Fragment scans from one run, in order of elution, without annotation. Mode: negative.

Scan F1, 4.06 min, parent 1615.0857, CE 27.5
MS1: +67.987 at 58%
508.341: 1.00; 283.264: 0.88; 509.344: 0.36; 284.267: 0.20; 224.070: 0.08; 1174.499: 0.04;
1422.806: 0.03

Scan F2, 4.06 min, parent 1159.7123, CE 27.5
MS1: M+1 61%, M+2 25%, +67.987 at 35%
112.987: 1.00; 508.340: 0.16; 283.265: 0.15; 91.977: 0.07

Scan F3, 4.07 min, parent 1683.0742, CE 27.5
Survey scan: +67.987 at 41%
508.340: 1.00; 283.264: 0.64; 982.219: 0.25; 842.476: 0.24; 1227.757: 0.22; 430.130: 0.18;
196.083: 0.16; 199.391: 0.14; 137.165: 0.10

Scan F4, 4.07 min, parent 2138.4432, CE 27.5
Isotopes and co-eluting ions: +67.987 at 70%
508.341: 1.00; 283.265: 0.58; 509.346: 0.14; 284.268: 0.06; 283.236: 0.05; 481.745: 0.04;
587.652: 0.03; 224.069: 0.03

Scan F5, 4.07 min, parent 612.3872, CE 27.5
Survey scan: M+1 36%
89.025: 1.00; 283.264: 0.17; 91.973: 0.11; 508.340: 0.07; 91.979: 0.04

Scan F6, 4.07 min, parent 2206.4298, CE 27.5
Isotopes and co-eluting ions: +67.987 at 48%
508.342: 1.00; 283.263: 0.52; 509.347: 0.15; 718.728: 0.13; 568.369: 0.13; 597.210: 0.12;
327.046: 0.12; 239.752: 0.12; 209.848: 0.10; 397.680: 0.10; 153.672: 0.08

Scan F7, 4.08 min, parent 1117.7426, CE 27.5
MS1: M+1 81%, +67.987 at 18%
91.972: 1.00; 91.979: 0.96; 283.265: 0.95; 309.281: 0.90; 508.341: 0.88; 534.357: 0.81;
476.157: 0.19; 525.717: 0.19; 408.426: 0.19; 131.998: 0.18; 182.034: 0.17; 232.090: 0.17;
126.126: 0.16

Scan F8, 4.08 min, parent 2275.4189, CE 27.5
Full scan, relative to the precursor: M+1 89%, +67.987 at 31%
508.342: 1.00; 283.265: 0.74; 1046.871: 0.45; 1322.701: 0.39; 814.682: 0.34; 235.813: 0.24;
195.122: 0.23; 176.623: 0.21

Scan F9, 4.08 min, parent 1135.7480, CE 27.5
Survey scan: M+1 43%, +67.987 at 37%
91.976: 1.00; 89.025: 0.96; 569.263: 0.18; 331.336: 0.17; 273.829: 0.16; 293.822: 0.16;
89.107: 0.14; 81.912: 0.13

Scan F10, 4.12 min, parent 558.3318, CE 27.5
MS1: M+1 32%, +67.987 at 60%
283.265: 1.00; 91.974: 0.69; 508.345: 0.22; 66.051: 0.11; 104.906: 0.11; 124.015: 0.11;
129.020: 0.11

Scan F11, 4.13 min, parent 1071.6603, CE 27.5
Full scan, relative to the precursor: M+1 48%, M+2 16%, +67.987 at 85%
480.309: 1.00; 283.264: 0.72; 91.975: 0.25; 848.526: 0.11; 656.155: 0.11; 938.641: 0.10;
949.291: 0.10; 288.812: 0.10; 202.758: 0.09; 486.413: 0.09; 511.852: 0.09; 105.079: 0.08;
100.023: 0.07; 108.051: 0.07

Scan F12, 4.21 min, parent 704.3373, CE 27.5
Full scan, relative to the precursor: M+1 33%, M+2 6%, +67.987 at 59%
91.977: 1.00; 112.987: 0.49; 91.972: 0.40; 248.771: 0.34; 289.000: 0.34; 394.198: 0.34;
501.039: 0.33; 89.974: 0.32; 186.876: 0.32; 176.028: 0.30; 100.013: 0.28

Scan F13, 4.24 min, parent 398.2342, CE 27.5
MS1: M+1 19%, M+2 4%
398.234: 1.00; 91.973: 0.05; 91.978: 0.04; 360.980: 0.03; 248.242: 0.03; 77.105: 0.02

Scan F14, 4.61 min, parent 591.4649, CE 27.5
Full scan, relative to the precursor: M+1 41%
591.463: 1.00; 313.239: 0.36; 91.974: 0.16; 295.228: 0.15; 277.217: 0.15; 201.114: 0.15;
573.452: 0.10; 575.448: 0.07; 547.818: 0.05

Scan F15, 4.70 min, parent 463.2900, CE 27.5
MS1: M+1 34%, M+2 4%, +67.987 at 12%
463.290: 1.00; 96.961: 0.77; 91.976: 0.20; 96.955: 0.10; 132.077: 0.06; 188.057: 0.06;
91.970: 0.05

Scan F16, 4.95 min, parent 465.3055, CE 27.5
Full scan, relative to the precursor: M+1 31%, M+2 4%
465.305: 1.00; 96.961: 0.16

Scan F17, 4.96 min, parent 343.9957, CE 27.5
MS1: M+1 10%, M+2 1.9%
300.005: 1.00; 343.996: 0.52; 256.015: 0.35; 245.994: 0.23; 103.922: 0.20; 164.191: 0.15;
274.023: 0.14; 91.973: 0.14; 202.136: 0.13; 76.073: 0.12; 59.928: 0.10

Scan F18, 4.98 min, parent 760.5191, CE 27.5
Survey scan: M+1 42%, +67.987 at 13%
760.519: 1.00; 91.972: 0.24; 91.978: 0.21; 438.920: 0.15; 357.769: 0.15; 383.921: 0.14;
487.023: 0.13; 483.383: 0.13; 209.058: 0.13; 199.128: 0.13; 124.024: 0.13; 222.845: 0.12

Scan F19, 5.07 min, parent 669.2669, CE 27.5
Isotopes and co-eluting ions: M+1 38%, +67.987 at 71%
465.304: 1.00; 91.975: 0.11; 533.296: 0.07; 420.105: 0.04; 590.367: 0.04; 141.063: 0.04;
547.409: 0.04; 493.841: 0.04; 160.836: 0.03; 129.121: 0.03; 72.942: 0.03; 75.080: 0.03

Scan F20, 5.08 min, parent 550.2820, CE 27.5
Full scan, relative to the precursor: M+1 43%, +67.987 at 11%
465.304: 1.00; 550.283: 0.23; 96.961: 0.11; 61.988: 0.05

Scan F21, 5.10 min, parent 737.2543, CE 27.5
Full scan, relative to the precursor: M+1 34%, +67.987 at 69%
465.305: 1.00; 533.293: 0.26; 91.973: 0.11; 338.227: 0.05; 648.008: 0.05; 271.095: 0.04;
82.910: 0.04; 139.057: 0.04; 168.139: 0.04; 150.860: 0.03

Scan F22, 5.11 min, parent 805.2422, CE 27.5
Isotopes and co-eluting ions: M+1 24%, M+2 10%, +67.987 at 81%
465.305: 1.00; 533.290: 0.41; 91.975: 0.25; 477.032: 0.17; 437.370: 0.14; 583.154: 0.14;
97.042: 0.13

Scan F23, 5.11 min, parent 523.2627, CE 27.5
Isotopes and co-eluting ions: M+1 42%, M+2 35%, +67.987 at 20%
465.305: 1.00; 523.262: 0.16; 96.961: 0.09; 91.973: 0.09; 91.978: 0.05; 103.857: 0.04;
78.985: 0.04

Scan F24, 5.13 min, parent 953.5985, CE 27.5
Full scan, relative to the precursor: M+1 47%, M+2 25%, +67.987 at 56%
91.977: 1.00; 465.304: 0.96; 953.594: 0.58; 285.977: 0.25; 108.912: 0.25

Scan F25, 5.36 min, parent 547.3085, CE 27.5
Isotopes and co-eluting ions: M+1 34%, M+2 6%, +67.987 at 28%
479.320: 1.00; 91.975: 0.07; 96.961: 0.05

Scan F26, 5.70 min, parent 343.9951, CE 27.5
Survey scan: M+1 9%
300.004: 1.00; 343.995: 0.61; 256.016: 0.56; 91.973: 0.28; 227.986: 0.26; 91.979: 0.22;
158.964: 0.21; 144.850: 0.19; 265.296: 0.16; 103.921: 0.15; 245.996: 0.15; 62.981: 0.14;
104.930: 0.13

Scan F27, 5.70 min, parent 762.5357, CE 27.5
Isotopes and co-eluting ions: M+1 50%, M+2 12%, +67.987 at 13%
762.535: 1.00; 91.977: 0.06; 91.972: 0.02; 150.948: 0.02; 171.032: 0.02; 346.802: 0.02;
61.977: 0.01

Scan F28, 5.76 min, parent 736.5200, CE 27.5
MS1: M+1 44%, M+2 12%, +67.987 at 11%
736.521: 1.00; 91.978: 0.01; 91.972: 0.01; 623.287: 0.01; 700.516: 0.01; 622.263: 0.01

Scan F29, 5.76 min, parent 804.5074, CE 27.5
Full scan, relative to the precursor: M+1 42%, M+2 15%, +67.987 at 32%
736.519: 1.00; 91.977: 0.07; 736.652: 0.03

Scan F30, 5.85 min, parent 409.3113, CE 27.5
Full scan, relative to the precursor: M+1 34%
409.311: 1.00; 91.974: 0.01; 332.028: 0.01; 404.273: 0.01; 249.091: 0.01; 88.959: 0.01;
67.949: 0.01

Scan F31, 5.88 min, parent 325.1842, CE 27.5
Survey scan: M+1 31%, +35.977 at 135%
325.184: 1.00; 91.978: 0.06; 91.973: 0.05; 211.757: 0.03; 113.973: 0.03; 109.149: 0.03;
54.992: 0.02

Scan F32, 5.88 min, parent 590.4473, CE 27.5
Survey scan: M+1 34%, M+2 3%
590.446: 1.00; 365.342: 0.34; 91.974: 0.10; 336.220: 0.07; 449.419: 0.04; 461.282: 0.04;
284.270: 0.04; 269.825: 0.04; 189.844: 0.04; 136.093: 0.03; 359.219: 0.03; 295.843: 0.03;
84.085: 0.03

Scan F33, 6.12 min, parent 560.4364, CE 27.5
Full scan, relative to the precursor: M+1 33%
560.436: 1.00; 91.974: 0.06; 91.979: 0.05; 277.055: 0.04; 419.012: 0.04

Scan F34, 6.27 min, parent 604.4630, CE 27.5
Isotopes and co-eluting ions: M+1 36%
604.463: 1.00; 350.237: 0.07; 91.975: 0.04; 577.638: 0.02; 234.825: 0.01; 50.960: 0.01

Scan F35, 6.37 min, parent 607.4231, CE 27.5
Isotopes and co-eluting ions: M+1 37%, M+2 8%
91.976: 1.00; 218.819: 0.37; 116.522: 0.30; 141.450: 0.29; 50.218: 0.24

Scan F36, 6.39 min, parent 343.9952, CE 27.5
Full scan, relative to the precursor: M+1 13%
300.005: 1.00; 343.996: 0.56; 256.015: 0.44; 91.976: 0.26; 103.921: 0.18; 302.121: 0.16;
101.952: 0.14; 130.064: 0.13; 88.104: 0.13

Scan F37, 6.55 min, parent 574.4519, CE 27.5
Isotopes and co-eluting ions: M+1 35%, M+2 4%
574.451: 1.00; 91.974: 0.02; 543.685: 0.01; 91.979: 0.01

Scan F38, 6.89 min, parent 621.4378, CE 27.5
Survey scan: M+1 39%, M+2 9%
91.978: 1.00; 91.972: 0.60; 382.298: 0.37; 405.011: 0.37; 78.056: 0.31

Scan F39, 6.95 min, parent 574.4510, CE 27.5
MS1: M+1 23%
574.452: 1.00; 91.977: 0.16; 415.008: 0.04; 178.936: 0.04; 251.759: 0.04; 86.072: 0.04;
204.071: 0.04; 58.016: 0.04

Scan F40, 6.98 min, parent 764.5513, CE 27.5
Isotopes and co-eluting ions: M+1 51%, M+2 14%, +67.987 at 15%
764.551: 1.00; 279.233: 0.16; 277.217: 0.06; 84.954: 0.05; 91.976: 0.03; 168.044: 0.01;
303.234: 0.01; 180.826: 0.01; 220.279: 0.01; 537.117: 0.01; 137.141: 0.01

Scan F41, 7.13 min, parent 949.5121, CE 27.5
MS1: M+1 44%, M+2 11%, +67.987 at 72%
112.987: 1.00; 91.972: 0.17; 91.979: 0.13; 503.657: 0.06; 590.406: 0.05; 182.874: 0.05;
402.399: 0.05

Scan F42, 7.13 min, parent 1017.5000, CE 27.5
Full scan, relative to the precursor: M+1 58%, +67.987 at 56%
112.987: 1.00; 91.977: 0.33; 1015.452: 0.11; 248.962: 0.10; 862.400: 0.09; 575.026: 0.09;
109.863: 0.09; 559.222: 0.09; 488.073: 0.08; 77.955: 0.07

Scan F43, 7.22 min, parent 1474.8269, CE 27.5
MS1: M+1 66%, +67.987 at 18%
405.152: 1.00; 1146.436: 0.75; 1170.711: 0.71; 1027.522: 0.69; 916.220: 0.65; 221.009: 0.64;
238.873: 0.55

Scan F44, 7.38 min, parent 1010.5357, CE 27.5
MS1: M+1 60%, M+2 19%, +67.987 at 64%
112.987: 1.00; 91.977: 0.13; 911.328: 0.07; 607.006: 0.07; 360.837: 0.07; 362.088: 0.06;
147.853: 0.05; 168.868: 0.05

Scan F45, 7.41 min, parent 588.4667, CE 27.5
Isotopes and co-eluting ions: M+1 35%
588.467: 1.00; 91.975: 0.05; 446.357: 0.01; 311.982: 0.01; 177.804: 0.01; 73.915: 0.01

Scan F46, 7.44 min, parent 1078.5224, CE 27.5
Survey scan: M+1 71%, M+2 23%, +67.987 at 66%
112.987: 1.00; 91.978: 0.29; 91.971: 0.15; 328.243: 0.10; 329.658: 0.10; 267.924: 0.10;
395.342: 0.10; 242.270: 0.10; 455.050: 0.08

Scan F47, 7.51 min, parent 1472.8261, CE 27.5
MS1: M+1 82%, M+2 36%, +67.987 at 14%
869.984: 1.00; 1091.423: 0.93; 306.082: 0.92; 954.052: 0.81; 1312.314: 0.75; 604.025: 0.75;
268.055: 0.73

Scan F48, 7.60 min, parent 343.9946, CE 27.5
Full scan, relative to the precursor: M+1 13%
91.976: 1.00; 300.006: 0.90; 343.995: 0.47; 269.226: 0.22

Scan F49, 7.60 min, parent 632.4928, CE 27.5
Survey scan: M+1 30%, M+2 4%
632.494: 1.00; 91.977: 0.15; 364.251: 0.13; 535.548: 0.08; 272.319: 0.07; 443.497: 0.06;
575.443: 0.06; 63.957: 0.05

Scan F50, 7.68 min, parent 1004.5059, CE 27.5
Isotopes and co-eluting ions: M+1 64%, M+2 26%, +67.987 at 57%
112.987: 1.00; 91.978: 0.16; 91.972: 0.09; 180.974: 0.08; 155.164: 0.06

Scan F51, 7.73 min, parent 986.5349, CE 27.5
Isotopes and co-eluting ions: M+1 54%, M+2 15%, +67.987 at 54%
112.987: 1.00; 91.975: 0.17; 590.209: 0.04; 651.463: 0.03

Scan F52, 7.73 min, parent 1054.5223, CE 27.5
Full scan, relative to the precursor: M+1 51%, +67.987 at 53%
112.987: 1.00; 91.973: 0.28; 91.979: 0.13; 180.975: 0.09; 659.330: 0.05; 156.912: 0.05;
515.903: 0.05

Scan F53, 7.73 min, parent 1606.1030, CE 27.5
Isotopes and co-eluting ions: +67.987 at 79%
279.234: 1.00; 303.233: 0.52; 253.219: 0.19; 616.901: 0.18; 740.520: 0.16; 280.234: 0.15;
304.238: 0.15; 439.080: 0.14; 241.752: 0.11; 154.301: 0.10; 176.054: 0.10; 168.045: 0.09;
112.986: 0.09; 119.002: 0.07

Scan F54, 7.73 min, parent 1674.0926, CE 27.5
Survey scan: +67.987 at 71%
580.758: 1.00; 321.258: 0.81; 296.144: 0.78; 272.688: 0.77; 297.115: 0.75; 232.869: 0.75;
136.101: 0.70; 220.433: 0.68; 157.554: 0.57

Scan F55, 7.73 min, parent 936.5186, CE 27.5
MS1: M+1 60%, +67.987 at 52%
112.987: 1.00; 91.976: 0.28; 516.196: 0.09; 607.730: 0.08; 150.867: 0.08; 447.304: 0.08;
254.209: 0.07; 239.254: 0.07; 172.836: 0.07

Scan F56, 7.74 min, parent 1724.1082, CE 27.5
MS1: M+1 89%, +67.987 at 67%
1231.047: 1.00; 1104.235: 0.89; 401.824: 0.84; 488.572: 0.82; 279.234: 0.76; 278.945: 0.56;
196.897: 0.52; 164.767: 0.49; 161.619: 0.43; 126.237: 0.41; 130.269: 0.40

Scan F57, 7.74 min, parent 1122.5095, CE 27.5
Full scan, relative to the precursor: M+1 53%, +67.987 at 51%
112.987: 1.00; 91.977: 0.45; 180.974: 0.17; 716.524: 0.09; 229.196: 0.09; 306.693: 0.09;
454.771: 0.08; 353.900: 0.08; 97.968: 0.07

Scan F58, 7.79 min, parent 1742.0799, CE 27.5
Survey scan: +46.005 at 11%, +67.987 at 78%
1626.948: 1.00; 1478.885: 0.90; 901.927: 0.77; 180.555: 0.56; 182.851: 0.52; 193.403: 0.51;
162.949: 0.47; 144.917: 0.39

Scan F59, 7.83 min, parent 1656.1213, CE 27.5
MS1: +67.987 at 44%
303.232: 1.00; 1331.560: 0.74; 393.294: 0.55; 574.841: 0.52; 322.272: 0.52; 605.648: 0.51;
163.048: 0.46; 318.618: 0.45; 297.142: 0.45

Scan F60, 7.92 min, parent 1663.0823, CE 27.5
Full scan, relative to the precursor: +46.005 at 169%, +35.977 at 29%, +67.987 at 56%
241.013: 1.00; 1173.602: 0.94; 546.133: 0.89; 678.402: 0.84; 158.634: 0.80; 305.131: 0.77;
246.817: 0.75; 245.476: 0.72; 286.382: 0.64; 179.935: 0.53; 136.852: 0.52; 116.556: 0.48

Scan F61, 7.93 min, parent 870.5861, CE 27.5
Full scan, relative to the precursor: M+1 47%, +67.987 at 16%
89.025: 1.00; 91.977: 0.27; 279.233: 0.26; 91.971: 0.11; 365.843: 0.06

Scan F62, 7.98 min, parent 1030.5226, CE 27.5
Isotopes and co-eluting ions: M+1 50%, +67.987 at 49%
112.987: 1.00; 91.977: 0.48; 719.022: 0.09; 946.441: 0.08; 180.975: 0.08; 526.753: 0.07;
930.674: 0.07; 346.144: 0.07; 266.090: 0.06; 181.053: 0.06; 95.961: 0.06; 78.904: 0.05

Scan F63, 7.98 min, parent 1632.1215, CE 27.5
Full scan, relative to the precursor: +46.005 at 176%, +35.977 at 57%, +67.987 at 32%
279.233: 1.00; 1176.349: 0.45; 790.536: 0.44; 1046.724: 0.42; 712.375: 0.32; 307.032: 0.31;
205.886: 0.30; 301.214: 0.30; 306.882: 0.28; 150.614: 0.19; 146.556: 0.17

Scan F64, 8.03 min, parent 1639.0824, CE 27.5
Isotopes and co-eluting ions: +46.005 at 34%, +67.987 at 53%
857.525: 1.00; 858.528: 0.81; 255.234: 0.48; 241.013: 0.47; 946.384: 0.45; 303.234: 0.39;
474.713: 0.37; 283.594: 0.32; 204.892: 0.26; 140.577: 0.25; 189.974: 0.25; 186.731: 0.24;
130.311: 0.23; 140.684: 0.23

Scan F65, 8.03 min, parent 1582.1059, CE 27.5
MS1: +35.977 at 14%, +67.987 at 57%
279.234: 1.00; 277.217: 0.48; 280.237: 0.38; 278.220: 0.19; 733.843: 0.19; 516.390: 0.18;
991.691: 0.18; 773.502: 0.17; 507.591: 0.17; 416.013: 0.15; 367.049: 0.15; 458.279: 0.14;
256.555: 0.13; 338.408: 0.12

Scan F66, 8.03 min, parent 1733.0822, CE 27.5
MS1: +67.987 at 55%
883.534: 1.00; 884.539: 0.83; 1445.419: 0.28; 303.232: 0.28; 281.249: 0.28; 836.273: 0.25;
998.032: 0.25; 359.310: 0.23; 241.014: 0.23; 347.356: 0.21; 349.354: 0.19; 163.786: 0.12

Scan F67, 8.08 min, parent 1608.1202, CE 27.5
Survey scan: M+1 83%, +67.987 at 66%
279.233: 1.00; 766.539: 0.22; 985.046: 0.08; 1239.213: 0.07; 475.940: 0.06; 204.472: 0.05;
227.245: 0.05; 184.586: 0.04; 196.122: 0.04; 202.395: 0.04; 147.001: 0.04

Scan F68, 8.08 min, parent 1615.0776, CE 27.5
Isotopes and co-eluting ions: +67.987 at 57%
833.520: 1.00; 255.233: 0.34; 279.233: 0.25; 241.013: 0.18; 553.275: 0.16; 391.227: 0.15;
1127.958: 0.13; 338.622: 0.13; 418.668: 0.13; 281.044: 0.12; 292.631: 0.11; 379.493: 0.11;
686.863: 0.10; 244.676: 0.08

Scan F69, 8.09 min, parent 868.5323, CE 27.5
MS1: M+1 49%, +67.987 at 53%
91.976: 1.00; 112.987: 0.92; 399.785: 0.13; 175.119: 0.10; 245.809: 0.10

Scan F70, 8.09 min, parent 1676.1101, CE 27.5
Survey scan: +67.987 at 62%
279.233: 1.00; 1226.540: 0.69; 680.118: 0.60; 269.391: 0.51; 217.785: 0.43; 216.093: 0.39;
137.098: 0.36; 138.970: 0.34

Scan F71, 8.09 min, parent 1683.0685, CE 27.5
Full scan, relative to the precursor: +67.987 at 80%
833.517: 1.00; 834.527: 0.86; 1234.551: 0.33; 838.212: 0.27; 255.234: 0.24; 649.920: 0.23;
487.849: 0.21; 249.210: 0.19; 173.764: 0.18; 251.706: 0.18; 225.000: 0.16; 159.755: 0.15;
145.971: 0.13

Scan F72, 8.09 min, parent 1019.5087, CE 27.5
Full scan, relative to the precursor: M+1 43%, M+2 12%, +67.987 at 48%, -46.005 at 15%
91.977: 1.00; 883.536: 0.90; 303.235: 0.52; 281.247: 0.35; 130.105: 0.28; 250.072: 0.25;
629.080: 0.25

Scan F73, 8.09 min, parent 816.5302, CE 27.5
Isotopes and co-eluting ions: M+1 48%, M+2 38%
279.233: 1.00; 91.977: 0.32; 303.233: 0.14; 91.971: 0.12; 305.245: 0.09; 127.152: 0.09;
591.629: 0.09; 314.173: 0.09; 134.840: 0.08; 126.129: 0.08; 461.968: 0.08

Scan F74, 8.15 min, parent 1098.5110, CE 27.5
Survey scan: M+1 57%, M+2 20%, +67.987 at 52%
112.987: 1.00; 91.978: 0.23; 180.974: 0.17; 248.962: 0.14; 366.934: 0.10; 467.065: 0.10;
121.086: 0.09; 585.951: 0.09; 155.050: 0.09; 508.046: 0.09; 118.949: 0.09; 159.148: 0.09

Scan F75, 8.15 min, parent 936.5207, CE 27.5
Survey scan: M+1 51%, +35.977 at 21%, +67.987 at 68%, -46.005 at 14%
112.987: 1.00; 91.974: 0.59; 241.777: 0.14; 195.776: 0.14; 180.114: 0.13; 287.895: 0.13;
165.806: 0.13

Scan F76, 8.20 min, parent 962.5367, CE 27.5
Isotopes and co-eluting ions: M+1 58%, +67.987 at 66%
112.987: 1.00; 91.975: 0.27; 807.193: 0.06; 438.127: 0.06; 844.104: 0.06; 168.850: 0.05;
167.814: 0.05; 71.886: 0.05

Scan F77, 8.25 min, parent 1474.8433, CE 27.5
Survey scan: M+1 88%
1474.839: 1.00; 306.083: 0.95; 598.958: 0.36; 427.753: 0.34

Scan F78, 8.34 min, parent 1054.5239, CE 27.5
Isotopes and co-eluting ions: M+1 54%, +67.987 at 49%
112.987: 1.00; 91.977: 0.25; 180.974: 0.09; 277.122: 0.07; 242.008: 0.07; 925.499: 0.06;
712.472: 0.06; 496.100: 0.06; 345.136: 0.06; 634.989: 0.06; 367.970: 0.06; 79.893: 0.04

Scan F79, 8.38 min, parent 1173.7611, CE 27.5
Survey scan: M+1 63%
1173.763: 1.00; 91.978: 0.23; 257.155: 0.14; 412.441: 0.11; 383.466: 0.10; 249.867: 0.10;
217.116: 0.09; 231.899: 0.09; 346.391: 0.08; 163.128: 0.08

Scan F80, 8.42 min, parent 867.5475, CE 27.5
61.988: 1.00; 91.973: 0.22; 91.979: 0.21; 537.509: 0.14; 409.459: 0.13; 308.155: 0.11

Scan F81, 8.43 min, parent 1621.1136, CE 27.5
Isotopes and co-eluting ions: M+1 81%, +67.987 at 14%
687.546: 1.00; 112.987: 0.58; 694.309: 0.13; 1142.797: 0.11; 1055.379: 0.10; 857.404: 0.10;
327.233: 0.10; 255.233: 0.09; 395.629: 0.09; 279.232: 0.08; 247.618: 0.08; 307.781: 0.08;
192.574: 0.07; 174.418: 0.06

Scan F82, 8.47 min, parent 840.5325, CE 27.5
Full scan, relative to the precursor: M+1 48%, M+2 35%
255.233: 1.00; 91.975: 0.72; 327.233: 0.68; 283.243: 0.43; 597.660: 0.17; 378.749: 0.17;
124.026: 0.16; 643.577: 0.16; 228.743: 0.15; 324.874: 0.14; 195.942: 0.14; 65.890: 0.13

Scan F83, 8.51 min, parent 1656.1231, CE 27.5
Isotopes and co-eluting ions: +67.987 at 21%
327.233: 1.00; 255.233: 0.77; 790.541: 0.43; 283.243: 0.38; 328.237: 0.32; 791.540: 0.28;
480.311: 0.24; 256.237: 0.17; 284.248: 0.12; 481.311: 0.07; 168.044: 0.06; 229.197: 0.06;
224.070: 0.05; 1185.615: 0.04

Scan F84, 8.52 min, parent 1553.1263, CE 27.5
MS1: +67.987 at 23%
687.546: 1.00; 688.549: 0.75; 168.044: 0.15; 327.232: 0.05; 255.233: 0.05

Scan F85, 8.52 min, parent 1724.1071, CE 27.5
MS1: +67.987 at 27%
1007.574: 1.00; 681.456: 0.97; 1487.933: 0.96; 743.669: 0.91; 329.141: 0.82; 327.233: 0.81;
355.619: 0.71; 319.436: 0.68; 379.233: 0.68; 443.551: 0.66; 294.440: 0.65; 235.044: 0.62;
223.096: 0.52; 140.324: 0.44

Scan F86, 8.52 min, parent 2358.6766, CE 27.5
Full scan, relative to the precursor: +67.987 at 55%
687.546: 1.00; 688.550: 0.17; 327.233: 0.14; 255.234: 0.08; 790.542: 0.08; 168.044: 0.07;
283.244: 0.06; 2248.541: 0.04; 885.648: 0.04; 676.454: 0.04; 561.783: 0.03

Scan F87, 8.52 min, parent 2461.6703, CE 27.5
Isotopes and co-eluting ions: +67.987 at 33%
327.233: 1.00; 255.233: 0.78; 790.538: 0.60; 283.244: 0.42; 480.311: 0.21; 791.540: 0.16;
449.973: 0.13; 290.503: 0.11; 230.799: 0.10; 229.193: 0.10

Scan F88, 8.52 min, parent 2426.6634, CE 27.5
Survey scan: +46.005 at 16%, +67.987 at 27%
687.543: 1.00; 611.948: 0.22; 716.995: 0.17; 183.224: 0.12; 175.267: 0.12

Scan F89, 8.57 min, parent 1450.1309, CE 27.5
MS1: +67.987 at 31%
687.547: 1.00; 713.122: 0.10; 1363.988: 0.10; 168.045: 0.10; 675.177: 0.09; 357.302: 0.09;
717.945: 0.09; 915.045: 0.09; 535.270: 0.08; 492.193: 0.08; 181.881: 0.08; 135.987: 0.07

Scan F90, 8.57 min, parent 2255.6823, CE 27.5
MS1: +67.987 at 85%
687.543: 1.00; 1980.199: 0.26; 2118.273: 0.24; 601.498: 0.23; 843.265: 0.21; 650.361: 0.21;
342.682: 0.20; 273.101: 0.20; 350.077: 0.19; 443.515: 0.18; 320.884: 0.18; 353.306: 0.17;
301.637: 0.16; 215.034: 0.15

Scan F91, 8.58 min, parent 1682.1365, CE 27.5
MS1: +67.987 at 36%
327.233: 1.00; 283.243: 0.47; 281.249: 0.38; 255.234: 0.33; 816.564: 0.19; 328.237: 0.19;
817.553: 0.15; 284.249: 0.13; 791.544: 0.12; 480.315: 0.11; 1203.676: 0.11; 692.283: 0.09;
774.621: 0.09; 722.620: 0.09

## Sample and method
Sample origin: Mus musculus
MS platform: Thermo Q Exactive Orbitrap
Treatment: dimethyl fumarate
Material: blood plasma
Medium: control diet
This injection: sample source: Plasma; chromatography: Reversed phase; Thermo Acclaim C30 (150 x 2.1mm,3um); diet: ctrl
Dataset: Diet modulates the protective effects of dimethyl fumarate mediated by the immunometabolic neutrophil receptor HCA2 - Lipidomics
